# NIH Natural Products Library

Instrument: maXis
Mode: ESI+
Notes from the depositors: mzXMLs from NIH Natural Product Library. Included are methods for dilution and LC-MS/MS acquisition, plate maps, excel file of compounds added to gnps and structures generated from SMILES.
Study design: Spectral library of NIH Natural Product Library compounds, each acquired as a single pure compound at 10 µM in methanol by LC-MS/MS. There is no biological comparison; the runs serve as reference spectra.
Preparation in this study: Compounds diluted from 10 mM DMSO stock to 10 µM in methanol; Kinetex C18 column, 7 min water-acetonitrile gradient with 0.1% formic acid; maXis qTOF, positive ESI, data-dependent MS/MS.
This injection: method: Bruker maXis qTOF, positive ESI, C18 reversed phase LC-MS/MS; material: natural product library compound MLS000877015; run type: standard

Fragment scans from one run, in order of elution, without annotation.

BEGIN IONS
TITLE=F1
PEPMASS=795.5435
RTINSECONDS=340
132.987 10
407.357 13
431.837 9
481.885 9
481.942 10
504.220 9
506.762 9
508.933 10
616.983 10
795.551 100
END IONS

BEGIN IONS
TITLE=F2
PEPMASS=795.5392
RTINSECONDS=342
107.965 9
282.077 12
320.901 9
388.848 11
433.783 10
569.713 10
674.666 10
756.661 11
777.714 10
795.540 100
END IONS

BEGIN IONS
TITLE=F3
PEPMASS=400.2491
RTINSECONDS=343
135.045 100
149.060 53
214.992 41
215.094 50
223.919 34
315.179 56
352.184 44
375.163 36
376.016 32
380.320 33
END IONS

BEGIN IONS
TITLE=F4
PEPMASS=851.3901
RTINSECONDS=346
226.949 12
237.866 11
364.227 12
367.775 9
395.355 11
437.191 100
438.195 38
542.831 10
610.254 10
636.982 10
END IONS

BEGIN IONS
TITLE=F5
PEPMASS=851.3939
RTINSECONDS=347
163.930 14
298.058 18
313.123 14
315.179 13
424.806 14
434.289 14
437.195 100
438.207 37
438.315 17
724.249 14
END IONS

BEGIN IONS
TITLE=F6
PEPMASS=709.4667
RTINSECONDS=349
107.982 24
272.088 32
337.106 24
369.920 26
473.083 29
493.277 26
610.903 31
706.882 31
707.464 38
709.463 100
END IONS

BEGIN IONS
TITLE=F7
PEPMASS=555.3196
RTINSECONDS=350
128.951 44
147.030 65
195.082 52
284.915 46
289.154 100
290.155 83
304.943 53
338.108 49
441.766 45
474.352 48
END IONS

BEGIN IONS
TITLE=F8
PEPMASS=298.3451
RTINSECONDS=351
124.854 47
135.047 68
137.020 46
158.187 82
179.009 46
186.218 46
197.058 42
213.102 44
274.141 37
298.343 100
END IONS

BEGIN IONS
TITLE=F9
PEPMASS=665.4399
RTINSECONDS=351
142.160 24
273.153 24
283.248 24
285.235 25
321.154 25
441.845 25
461.330 23
541.080 23
660.857 26
665.442 100
END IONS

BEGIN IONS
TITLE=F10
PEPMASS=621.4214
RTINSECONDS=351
158.923 20
234.099 23
295.189 16
305.903 21
322.940 22
499.294 20
573.139 14
575.152 16
619.423 14
621.421 100
END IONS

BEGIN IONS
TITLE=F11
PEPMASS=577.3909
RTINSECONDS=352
124.079 25
152.042 19
155.080 25
225.103 20
238.899 19
330.227 23
370.870 20
386.220 21
400.836 22
577.397 100
END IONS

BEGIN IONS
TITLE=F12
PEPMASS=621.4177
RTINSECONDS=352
289.154 41
297.101 48
335.179 37
382.217 38
389.006 37
452.769 41
534.360 42
563.375 37
587.625 75
621.418 100
END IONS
